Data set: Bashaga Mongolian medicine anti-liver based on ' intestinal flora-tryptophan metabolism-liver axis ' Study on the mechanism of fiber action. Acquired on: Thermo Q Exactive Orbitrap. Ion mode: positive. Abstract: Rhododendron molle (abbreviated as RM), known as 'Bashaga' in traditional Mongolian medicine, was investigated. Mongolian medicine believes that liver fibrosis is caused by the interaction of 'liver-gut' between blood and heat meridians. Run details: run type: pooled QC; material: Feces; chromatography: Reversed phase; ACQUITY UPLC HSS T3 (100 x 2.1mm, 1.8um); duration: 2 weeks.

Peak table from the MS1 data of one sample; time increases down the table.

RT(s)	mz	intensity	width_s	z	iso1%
91	291.1190	3.8e5	17	-	-
91	243.1343	3.8e5	19	-	-
91	388.1816	3.5e5	8	-	-
91	247.1292	3.4e5	19	-	-
91	284.1244	2.9e5	11	-	-
91	214.0825	2.3e5	8	-	-
91	182.0814	2.1e5	9	-	-
93	123.0557	2.2e6	13	-	-
93	559.0957	1.5e6	15	1	30
93	272.1719	1.2e6	9	-	-
93	285.1448	9.3e5	9	-	-
93	322.0222	7.7e5	17	-	-
93	389.1926	7.5e5	9	-	-
93	308.1271	6.6e5	9	-	-
93	188.1033	5.4e5	11	-	-
93	383.0273	5.0e5	17	-	-
93	244.0931	4.7e5	13	-	-
93	201.1236	4.2e5	11	-	-
93	441.0532	3.6e5	15	-	-
93	129.0550	3.6e5	36	-	-
93	345.1659	3.5e5	11	-	-
93	439.0536	3.4e5	9	-	-
93	282.1086	3.4e5	9	-	-
93	159.1132	3.0e5	9	-	-
93	200.9848	3.0e5	17	-	-
93	140.0821	2.9e5	17	-	-
93	147.0654	2.5e5	11	-	-
93	278.1350	2.1e5	11	-	-
93	595.0729	1.9e5	9	-	-
96	413.0381	8.0e5	13	-	-
96	527.1590	6.1e5	21	-	-
96	558.0880	6.0e5	11	-	-
96	272.0654	4.2e5	7	-	-
96	248.1496	3.6e5	9	-	-
96	336.1657	2.8e5	13	-	-
98	172.9774	1.7e6	21	-	-
98	173.9851	1.6e6	15	-	-
98	127.9797	7.8e5	13	-	-
98	200.2376	7.2e5	64	-	-
98	104.9639	5.8e5	13	-	-
98	246.9903	3.4e5	18	-	-
98	150.9691	3.3e5	13	-	-
98	437.1271	2.2e5	9	-	-
100	145.9902	3.8e5	13	-	-
100	144.9825	3.7e5	24	-	-
100	162.9928	2.8e5	15	-	-
102	190.9879	2.1e5	13	-	-
102	141.9634	1.7e5	30	-	-
104	131.9745	2.3e6	21	-	-
104	139.9635	2.1e6	17	-	-
104	146.9616	8.2e5	37	-	-
104	149.9613	5.1e5	21	-	-
104	229.9749	2.9e5	19	-	-
104	183.9695	2.4e5	17	-	-
104	195.1131	2.3e5	13	-	-
104	115.9644	1.8e5	17	-	-
104	143.9971	1.8e5	47	-	-
104	340.1243	1.7e5	28	-	-
104	201.9802	1.6e5	11	-	-
104	187.0580	1.5e5	11	-	-
107	217.0684	2.7e5	11	-	-
107	150.0270	2.6e5	47	-	-
107	116.9665	1.9e5	15	-	-
107	130.9821	1.7e5	19	-	-
107	114.9719	1.6e5	26	-	-
107	328.1604	1.6e5	9	-	-
109	136.0217	1.9e5	28	-	-
111	141.9531	2.8e5	19	-	-
111	139.0393	1.7e5	45	-	-
113	200.9727	2.3e6	37	1	7
113	264.8731	2.1e6	8	-	-
113	118.9431	2.1e6	28	1	4
113	157.9741	1.7e6	37	-	-
113	148.9773	1.4e6	49	-	-
113	276.8970	1.1e6	26	-	-
113	142.9593	1.1e6	54	-	-
113	140.9619	9.8e5	43	-	-
113	136.9534	9.7e5	26	-	-
113	107.9510	9.2e5	34	-	-
113	163.9652	8.7e5	28	-	-
113	184.9859	8.0e5	56	-	-
113	246.8626	8.0e5	8	-	-
113	287.8890	7.8e5	8	-	-
113	282.8838	7.2e5	8	-	-
113	131.9301	7.1e5	52	-	-
113	241.8841	6.8e5	8	-	-
113	259.8946	6.8e5	8	-	-
113	145.9547	6.6e5	45	-	-
113	125.9614	6.1e5	21	-	-
113	116.9724	5.7e5	32	-	-
113	176.9596	5.4e5	30	-	-
113	100.9323	4.6e5	34	-	-
113	140.9960	4.4e5	41	-	-
113	177.9800	4.3e5	30	-	-
113	158.9724	3.8e5	32	-	-
113	305.8999	3.7e5	11	-	-
113	186.9812	3.5e5	47	-	-
113	236.8782	3.5e5	8	-	-
113	114.9646	3.4e5	39	-	-
113	117.9802	3.2e5	17	-	-
113	119.9513	3.0e5	47	-	-
113	253.8808	3.0e5	26	-	-
113	114.9567	2.9e5	45	-	-
113	108.9588	2.6e5	37	-	-
113	281.8758	2.5e5	8	-	-
113	262.8779	2.3e5	13	-	-
113	151.9377	2.3e5	45	-	-
113	201.9723	2.2e5	26	-	-
113	129.9793	2.2e5	45	-	-
113	248.9011	2.1e5	15	-	-
113	142.9914	2.1e5	28	-	-
113	242.8920	2.0e5	21	-	-
113	115.9798	1.9e5	24	-	-
113	126.9559	1.8e5	45	-	-
113	231.8994	1.8e5	13	-	-
113	235.8704	1.7e5	17	-	-
113	275.8892	1.7e5	21	-	-
113	295.8711	1.5e5	21	-	-
113	304.8919	1.5e5	13	-	-
113	198.9782	1.5e5	24	-	-
113	178.9601	1.5e5	21	-	-
113	178.9752	1.5e5	24	-	-
113	274.9014	1.5e5	21	-	-
113	247.9855	1.5e5	15	-	-
113	147.9522	1.4e5	13	-	-
113	132.9698	1.4e5	8	-	-
113	277.8605	1.4e5	19	-	-
113	142.9560	1.4e5	37	-	-
113	303.8839	1.4e5	13	-	-
113	114.9486	1.3e5	43	-	-
113	201.8650	1.3e5	21	-	-
115	158.9616	2.3e6	60	1	8
115	212.1033	1.5e6	10	1	8
115	149.9406	6.8e5	47	-	-
115	182.9622	4.9e5	39	-	-
115	402.1977	2.2e5	15	-	-
115	163.9404	2.1e5	28	-	-
115	179.9718	1.9e5	43	-	-
115	203.9593	1.7e5	43	-	-
115	311.0063	1.7e5	24	-	-
115	187.9643	1.6e5	26	-	-
115	106.0504	1.5e5	15	-	-
115	128.9714	1.3e5	39	-	-
117	184.0608	7.1e5	19	-	-
117	140.0821	2.8e5	13	-	-
117	216.0982	1.9e5	19	-	-
117	233.0635	1.9e5	10	-	-
117	118.1231	1.3e5	9	-	-
119	219.0979	5.4e5	15	-	-
119	137.9644	4.5e5	64	-	-
119	172.1083	3.6e5	15	-	-
119	188.1033	3.5e5	11	-	-
119	172.0607	2.8e5	17	-	-
119	116.9666	2.3e5	28	-	-
121	174.0764	1.9e6	26	1	7
121	218.0113	9.4e5	15	-	-
121	135.9457	7.6e5	23	-	-
121	224.1397	6.6e5	15	-	-
121	162.9691	5.1e5	26	-	-
121	153.9562	2.5e5	19	-	-
121	379.1215	2.4e5	28	-	-
121	271.2634	1.7e5	43	-	-
121	148.0428	1.6e5	11	-	-
121	161.0963	1.6e5	26	-	-
121	115.0758	1.3e5	24	-	-
124	162.0763	9.1e5	19	-	-
124	316.1031	4.7e5	13	-	-
124	352.1243	3.9e5	17	-	-
124	334.1136	3.4e5	21	-	-
124	166.0502	2.9e5	24	-	-
124	229.1437	1.7e5	47	-	-
126	162.1127	1.5e6	13	-	-
126	280.1394	1.3e6	13	-	-
126	233.1135	1.0e6	11	-	-
126	169.9902	8.7e5	11	-	-
126	246.1088	8.4e5	26	-	-
126	206.1029	7.2e5	22	-	-
126	322.1499	5.1e5	17	-	-
126	279.0165	5.0e5	26	-	-
126	301.1509	4.7e5	11	-	-
126	320.1454	4.0e5	11	-	-
126	199.1193	4.0e5	13	-	-
126	202.1077	3.7e5	15	-	-
126	229.1186	3.5e5	19	-	-
126	247.1292	3.4e5	9	-	-
126	274.1400	3.3e5	11	-	-
126	153.1025	3.2e5	9	-	-
126	180.0770	2.9e5	11	-	-
126	425.0381	2.8e5	37	-	-
126	361.0783	2.7e5	9	-	-
126	310.1501	2.7e5	13	-	-
126	363.1401	2.7e5	9	-	-
126	259.9855	2.6e5	9	-	-
126	272.1719	2.3e5	23	-	-
126	285.1561	2.2e5	11	-	-
126	246.0611	2.1e5	13	-	-
126	271.1291	2.0e5	9	-	-
126	264.1082	1.9e5	17	-	-
126	484.2031	1.7e5	9	-	-
126	164.0708	1.6e5	17	-	-
128	146.1178	2.3e6	9	-	-
128	266.1600	2.1e6	9	-	-
128	137.0591	1.9e6	9	-	-
128	219.1342	1.9e6	9	-	-
128	202.9752	1.8e6	9	-	-
128	189.1236	1.7e6	9	-	-
128	144.1022	1.7e6	11	-	-
128	204.1234	1.6e6	11	-	-
128	152.0708	1.5e6	11	-	-
128	217.1299	1.4e6	9	-	-
128	230.1138	1.4e6	11	-	-
128	154.0865	1.4e6	9	-	-
128	173.0924	1.3e6	11	-	-
128	146.1542	1.3e6	11	-	-
128	231.1706	1.2e6	9	-	-
128	195.1132	1.1e6	11	-	-
128	203.1029	1.1e6	9	-	-
128	218.1389	1.1e6	11	-	-
128	285.1448	9.9e5	9	-	-
128	128.0710	9.9e5	17	-	-
128	160.0971	9.5e5	9	-	-
128	262.1288	9.4e5	11	-	-
128	315.1552	9.2e5	11	-	-
128	220.1182	8.9e5	11	-	-
128	154.0501	8.5e5	9	-	-
128	234.1339	8.4e5	13	-	-
128	258.1087	8.2e5	11	-	-
128	115.0507	8.0e5	11	-	-
128	201.1236	7.5e5	9	-	-
128	244.0931	7.4e5	9	-	-
128	288.1444	7.3e5	17	-	-
128	146.0926	7.3e5	11	-	-
128	222.0877	7.2e5	11	-	-
128	216.1234	6.6e5	13	-	-
128	157.0975	6.5e5	9	-	-
128	204.0441	6.5e5	11	-	-
128	229.9623	6.1e5	9	-	-
128	241.9749	6.1e5	13	-	-
128	196.0608	6.0e5	9	-	-
128	241.1296	5.7e5	9	-	-
128	203.1142	5.6e5	11	-	-
128	236.1495	5.6e5	11	-	-
128	336.1656	5.4e5	11	-	-
128	150.0777	5.2e5	9	-	-
128	176.0920	5.1e5	13	-	-
128	306.1544	5.1e5	11	-	-
128	232.1183	5.1e5	11	-	-
128	305.1346	5.1e5	9	-	-
128	182.0816	5.0e5	9	-	-
128	250.1288	4.8e5	13	-	-
128	155.0341	4.6e5	11	-	-
128	210.0763	4.6e5	13	-	-
128	159.1131	4.4e5	9	-	-
128	289.1397	4.4e5	15	-	-
128	195.0768	3.7e5	15	-	-
128	201.0873	3.4e5	9	-	-
128	221.1288	3.0e5	11	-	-
128	126.0918	3.0e5	13	-	-
128	215.1030	3.0e5	17	-	-
128	153.0544	3.0e5	11	-	-
128	455.0486	2.9e5	11	-	-
128	291.1550	2.9e5	13	-	-
128	224.1143	2.9e5	11	-	-
128	259.1292	2.9e5	13	-	-
128	142.0865	2.8e5	15	-	-
128	192.1234	2.8e5	13	-	-
128	183.1131	2.8e5	11	-	-
128	190.9639	2.8e5	9	-	-
128	128.0822	2.8e5	6	-	-
128	275.1240	2.8e5	15	-	-
128	185.0923	2.7e5	9	-	-
128	204.9797	2.6e5	11	-	-
128	125.0712	2.5e5	11	-	-
128	261.1447	2.3e5	13	-	-
128	257.1132	2.2e5	13	-	-
128	605.1010	2.2e5	15	-	-
128	437.1269	2.1e5	11	-	-
128	227.1392	2.1e5	9	-	-
128	184.0757	2.0e5	15	-	-
128	160.0607	1.9e5	13	-	-
128	276.1445	1.9e5	11	-	-
128	432.1715	1.8e5	15	-	-
128	258.1339	1.7e5	13	-	-
128	257.1499	1.7e5	13	-	-
128	199.1081	1.7e5	13	-	-
128	215.1395	1.6e5	6	-	-
128	183.0768	1.6e5	11	-	-
128	178.0501	1.6e5	36	-	-
128	129.0662	1.4e5	22	-	-
128	197.0924	1.4e5	6	-	-
128	273.1083	1.4e5	19	-	-
130	230.9702	2.0e6	9	-	-
130	225.9912	1.9e6	9	-	-
130	156.1022	8.8e5	13	-	-
130	207.9807	6.1e5	9	-	-
130	283.1404	3.0e5	11	-	-
130	187.0028	2.5e5	11	-	-
130	242.9940	2.3e5	9	-	-
130	109.0766	2.1e5	11	-	-
130	308.8999	2.0e5	32	-	-
130	249.0065	1.4e5	17	-	-
132	130.9668	1.8e6	72	-	-
132	336.1555	1.4e6	22	-	-
132	277.1396	1.3e6	13	1	10
132	168.1134	8.4e5	11	-	-
132	176.0555	2.3e5	6	-	-
132	331.9158	1.9e5	19	-	-
132	189.1601	1.5e5	9	-	-
132	153.0660	1.5e5	13	-	-
134	121.0401	1.5e6	11	-	-
134	150.0556	9.9e5	15	-	-
134	274.1035	8.5e5	13	-	-
134	206.1390	5.6e5	21	-	-
134	115.9645	3.6e5	19	-	-
134	140.0343	3.5e5	9	-	-
134	102.0556	3.4e5	9	-	-
134	249.9832	2.8e5	11	-	-
134	244.9858	2.6e5	11	-	-
134	127.0506	2.2e5	19	-	-
134	210.0875	1.6e5	17	-	-
134	140.0474	1.3e5	7	-	-
137	238.1188	2.3e5	11	-	-
137	144.9825	1.4e5	11	-	-
139	455.1885	3.1e5	9	-	-
139	139.9823	2.2e5	32	-	-
139	190.1188	2.2e5	17	-	-
139	246.8622	1.9e5	9	-	-
139	252.1807	1.5e5	13	-	-
139	242.8921	1.4e5	9	-	-
139	135.0442	1.3e5	9	-	-
141	155.9747	2.0e6	13	-	-
141	171.1494	1.6e6	19	-	-
141	172.9774	1.0e6	13	-	-
141	143.9593	8.6e5	11	-	-
141	142.9671	7.7e5	70	-	-
141	128.1073	7.5e5	13	-	-
141	126.9724	7.5e5	53	-	-
141	140.9515	6.8e5	110	-	-
141	173.9851	5.2e5	11	-	-
141	176.9722	4.7e5	53	-	-
141	186.9565	4.6e5	41	-	-
141	287.8890	3.3e5	11	-	-
141	171.0767	3.3e5	32	-	-
141	172.9567	2.9e5	19	-	-
141	139.9882	2.9e5	52	-	-
141	259.8945	2.6e5	7	-	-
141	133.9271	2.4e5	45	-	-
141	199.9757	2.3e5	45	-	-
141	202.9514	2.3e5	39	-	-
141	177.9565	2.0e5	43	-	-
141	282.8836	1.9e5	9	-	-
141	275.8890	1.5e5	11	-	-
141	324.2173	1.5e5	39	-	-
141	156.9664	1.4e5	39	-	-
141	201.9762	1.4e5	9	-	-
145	303.1554	1.6e6	17	-	-
145	190.1077	1.5e6	13	-	-
145	291.1383	1.1e6	6	-	-
145	234.0984	8.1e5	19	-	-
145	318.1550	7.6e5	15	-	-
145	232.1183	7.0e5	17	-	-
145	231.0978	6.8e5	17	-	-
147	262.1288	2.2e6	10	-	-
147	188.0920	2.2e6	12	-	-
147	227.1029	2.2e6	10	-	-
147	144.1022	2.1e6	10	-	-
147	168.0658	2.0e6	17	-	-
147	329.1711	1.9e6	10	-	-
147	195.1132	1.8e6	17	-	-
147	274.0924	1.8e6	10	-	-
147	134.0604	1.7e6	10	-	-
147	289.1397	1.6e6	10	-	-
147	130.0502	1.6e6	10	-	-
147	274.1401	1.5e6	17	-	-
147	150.0778	1.5e6	6	-	-
147	218.0850	1.4e6	8	-	-
147	215.1029	1.4e6	12	-	-
147	273.1448	1.4e6	19	-	-
147	223.1080	1.3e6	12	-	-
147	171.1131	1.3e6	15	-	-
147	110.0354	1.3e6	8	-	-
147	231.1342	1.2e6	10	-	-
147	224.0921	1.2e6	10	-	-
147	238.0712	1.2e6	8	-	-
147	186.1240	1.2e6	15	-	-
147	200.1285	1.1e6	10	-	-
147	303.1191	1.1e6	10	-	-
147	371.1816	1.0e6	17	-	-
147	270.0976	1.0e6	12	-	-
147	426.1975	1.0e6	8	-	-
147	269.1611	1.0e6	8	-	-
147	245.1135	1.0e6	13	-	-
147	256.1183	9.9e5	25	-	-
147	393.2864	9.8e5	8	-	-
147	226.0713	9.8e5	10	-	-
147	174.1129	9.6e5	12	-	-
147	174.0765	9.5e5	12	-	-
147	181.0975	9.2e5	17	-	-
147	305.1347	9.1e5	8	-	-
147	266.0886	8.9e5	10	-	-
